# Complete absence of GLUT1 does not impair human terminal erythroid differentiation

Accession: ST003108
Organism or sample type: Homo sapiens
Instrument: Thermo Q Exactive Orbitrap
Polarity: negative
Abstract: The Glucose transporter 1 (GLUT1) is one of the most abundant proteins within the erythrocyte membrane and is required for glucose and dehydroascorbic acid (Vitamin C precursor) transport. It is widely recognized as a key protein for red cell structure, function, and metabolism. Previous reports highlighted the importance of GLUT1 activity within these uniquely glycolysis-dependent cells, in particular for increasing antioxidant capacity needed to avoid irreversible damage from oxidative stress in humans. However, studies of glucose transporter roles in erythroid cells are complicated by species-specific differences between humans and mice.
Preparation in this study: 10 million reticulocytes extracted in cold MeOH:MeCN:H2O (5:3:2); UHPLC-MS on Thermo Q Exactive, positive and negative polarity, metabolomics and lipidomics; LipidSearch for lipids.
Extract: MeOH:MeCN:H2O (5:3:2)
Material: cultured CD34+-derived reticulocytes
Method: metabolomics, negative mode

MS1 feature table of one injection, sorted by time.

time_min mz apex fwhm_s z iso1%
0.30 184.915 2.2e3 17 - -
0.30 153.091 1.5e3 7 - -
0.30 198.931 1.3e3 4 - -
0.31 163.003 2.4e3 4 - -
0.31 280.957 1.6e3 18 - -
0.31 346.056 1.6e3 18 - -
0.31 100.963 1.5e3 5 - -
0.31 91.028 1.4e3 16 - -
0.32 104.952 3.7e3 19 - -
0.32 122.031 3.2e3 15 - -
0.32 154.927 2.2e3 6 - -
0.32 175.888 1.8e3 7 - -
0.32 125.023 1.5e3 10 - -
0.32 119.034 1.3e3 7 - -
0.32 315.894 1.3e3 6 - -
0.33 640.128 2.4e3 25 - -
0.33 113.059 1.6e3 7 - -
0.34 114.055 1.5e3 19 - -
0.34 281.248 1.3e3 3 - -
0.35 134.972 6.9e3 3 - -
0.35 729.178 3.3e3 18 - -
0.35 128.958 1.7e3 21 - -
0.35 312.862 1.3e3 9 - -
0.36 216.017 2.0e3 6 - -
0.36 731.177 1.8e3 20 - -
0.36 684.173 1.7e3 12 1 57
0.36 123.055 1.7e3 8 - -
0.36 216.054 1.6e3 18 - -
0.36 201.112 1.4e3 19 - -
0.36 817.158 1.3e3 2 - -
0.36 78.917 7.5e3 4 - -
0.36 80.915 5.5e3 8 - -
0.36 90.008 2.4e3 8 - -
0.36 581.140 2.3e3 20 - -
0.36 351.203 1.7e3 17 - -
0.36 149.060 1.7e3 14 - -
0.36 818.158 1.3e3 5 - -
0.36 125.096 1.3e3 10 - -
0.37 115.919 1.3e4 24 - -
0.37 95.024 5.9e3 20 - -
0.37 177.985 3.1e3 9 - -
0.37 224.032 2.2e3 5 - -
0.37 126.904 1.8e3 14 - -
0.37 115.050 1.6e3 23 - -
0.37 111.044 1.6e3 8 - -
0.37 597.121 1.6e3 4 - -
0.37 127.050 1.5e3 3 - -
0.37 191.107 1.4e3 7 - -
0.37 220.936 1.4e3 18 - -
0.37 141.029 1.4e3 5 - -
0.37 139.909 1.3e3 19 - -
0.37 248.939 1.2e3 8 - -
0.37 188.010 1.2e3 6 - -
0.37 187.133 1.2e3 7 - -
0.38 150.888 9.8e3 12 - -
0.38 99.007 2.0e3 8 - -
0.38 138.889 2.0e3 8 - -
0.38 172.889 1.6e3 15 - -
0.38 523.080 1.5e3 9 - -
0.38 508.122 1.5e3 6 - -
0.38 129.003 1.3e3 12 - -
0.40 154.927 1.8e3 7 - -
0.40 198.865 1.5e3 3 - -
0.41 246.890 1.4e3 17 - -
0.41 176.883 1.3e3 4 - -
0.41 157.920 1.3e3 9 - -
0.41 324.914 1.3e3 5 - -
0.42 250.145 1.4e3 11 - -
0.42 109.028 1.3e3 6 - -
0.42 74.960 5.9e3 15 - -
0.42 108.020 1.4e3 10 - -
0.42 74.989 1.3e3 10 - -
0.43 130.982 5.7e3 20 - -
0.43 144.998 5.2e3 8 - -
0.43 82.039 2.5e3 13 - -
0.43 140.985 1.8e3 10 - -
0.43 210.848 1.7e3 4 - -
0.43 328.901 1.5e3 4 - -
0.44 134.972 8.1e3 5 - -
0.44 174.955 7.8e3 19 - -
0.44 113.987 2.3e3 5 - -
0.44 641.126 2.0e3 7 - -
0.44 231.021 1.6e3 10 - -
0.44 91.029 1.6e3 6 - -
0.44 272.901 1.3e3 13 - -
0.45 597.120 1.5e3 4 - -
0.45 207.944 1.4e3 4 - -
0.46 266.862 1.4e3 5 - -
0.47 152.977 4.6e3 24 - -
0.47 190.887 1.8e3 9 - -
0.47 270.860 1.8e3 6 - -
0.47 445.084 1.7e3 11 - -
0.48 125.023 1.6e3 4 - -
0.48 668.141 1.4e3 11 - -
0.48 134.972 7.6e3 3 - -
0.48 672.099 1.4e3 3 - -
0.48 508.121 1.3e3 3 - -
0.49 118.925 5.3e3 7 - -
0.49 137.023 4.3e3 8 - -
0.49 174.860 1.6e3 21 - -
0.49 88.002 1.4e3 12 - -
0.50 162.967 8.7e3 27 - -
0.50 154.946 3.9e3 8 - -
0.50 239.077 2.4e3 10 - -
0.50 191.107 1.7e3 3 - -
0.50 266.941 1.4e3 5 - -
0.51 78.957 8.2e3 3 - -
0.51 238.912 4.8e3 3 - -
0.51 199.133 3.0e3 4 - -
0.52 655.109 3.7e4 2 - -
0.52 527.970 2.7e4 3 - -
0.52 422.087 1.6e4 3 - -
0.52 360.971 1.2e4 2 - -
0.52 376.043 8.6e3 3 - -
0.52 296.999 4.3e3 3 - -
0.52 185.081 3.7e3 9 - -
0.52 320.062 3.4e3 2 - -
0.53 118.941 3.7e4 2 - -
0.53 742.068 3.0e4 5 1 28
0.53 514.037 1.8e4 4 - -
0.53 711.070 1.7e4 2 1 33
0.53 753.076 1.6e4 2 - -
0.53 186.928 1.1e4 3 - -
0.53 579.026 8.3e3 3 - -
0.53 649.098 8.2e3 3 - -
0.53 238.891 8.0e3 2 - -
0.53 164.946 6.9e3 2 - -
0.53 587.030 6.3e3 3 - -
0.53 157.011 5.4e3 3 - -
0.53 246.941 5.4e3 3 - -
0.53 400.079 4.1e3 2 - -
0.53 561.908 3.7e3 2 - -
0.53 491.010 3.5e3 2 - -
0.53 100.932 3.1e3 7 - -
0.53 178.949 1.8e3 3 - -
0.53 144.922 1.8e3 3 - -
0.53 338.066 5.9e4 5 - -
0.53 306.067 4.5e4 5 2 31
0.53 196.884 4.2e4 3 - -
0.53 523.988 2.5e4 2 - -
0.53 476.064 2.3e4 2 - -
0.53 372.984 1.7e4 3 - -
0.53 338.049 1.3e4 4 - -
0.53 436.033 1.2e4 2 - -
0.53 436.955 1.2e4 2 - -
0.53 423.022 9.8e3 2 - -
0.53 773.197 7.7e3 2 1 34
0.53 466.113 7.4e3 2 - -
0.53 554.124 7.3e3 4 - -
0.53 402.046 6.5e3 2 - -
0.53 229.046 6.2e3 4 - -
0.53 474.010 5.9e3 2 - -
0.53 669.059 5.9e3 3 - -
0.53 336.859 5.4e3 2 - -
0.53 628.055 5.2e3 2 - -
0.53 458.938 4.4e3 2 - -
0.53 747.067 4.0e3 2 - -
0.53 309.506 4.0e3 2 - -
0.53 164.934 3.7e3 2 - -
0.54 218.905 1.3e4 2 - -
0.54 290.967 8.4e3 3 - -
0.54 603.957 7.9e3 2 - -
0.54 830.065 6.7e3 2 - -
0.54 378.971 5.4e3 2 - -
0.54 608.079 5.3e3 3 - -
0.54 840.037 5.1e3 2 - -
0.55 387.000 4.5e4 3 - -
0.55 196.922 3.7e4 3 - -
0.55 112.936 3.4e4 2 - -
0.55 359.005 2.8e4 3 - -
0.55 282.953 1.9e4 3 - -
0.55 218.914 6.0e3 2 - -
0.56 166.974 5.0e4 4 - -
0.56 326.979 4.2e4 3 - -
0.56 97.958 3.2e4 4 - -
0.56 807.097 3.0e4 2 - -
0.56 523.047 2.7e4 1 - -
0.56 200.952 2.3e4 4 - -
0.56 196.932 2.2e4 3 - -
0.56 138.969 1.2e4 4 - -
0.56 174.936 9.3e3 3 - -
0.56 195.926 7.1e3 2 - -
0.56 604.069 5.0e4 5 - -
0.56 209.029 4.3e4 2 - -
0.56 85.028 3.8e4 2 - -
0.56 98.963 3.2e4 4 - -
0.56 149.008 1.7e4 5 - -
0.56 248.023 1.6e4 3 - -
0.56 152.985 1.5e4 3 - -
0.56 905.074 1.5e4 2 - -
0.56 230.963 1.4e4 4 - -
0.56 168.980 1.3e4 4 - -
0.56 304.078 1.3e4 6 - -
0.56 567.052 1.1e4 4 - -
0.56 508.976 9.0e3 2 - -
0.56 212.849 8.2e3 3 - -
0.56 254.904 7.3e3 2 - -
0.56 268.974 6.3e3 3 - -
0.56 264.952 5.7e3 3 - -
0.57 300.049 2.6e4 3 - -
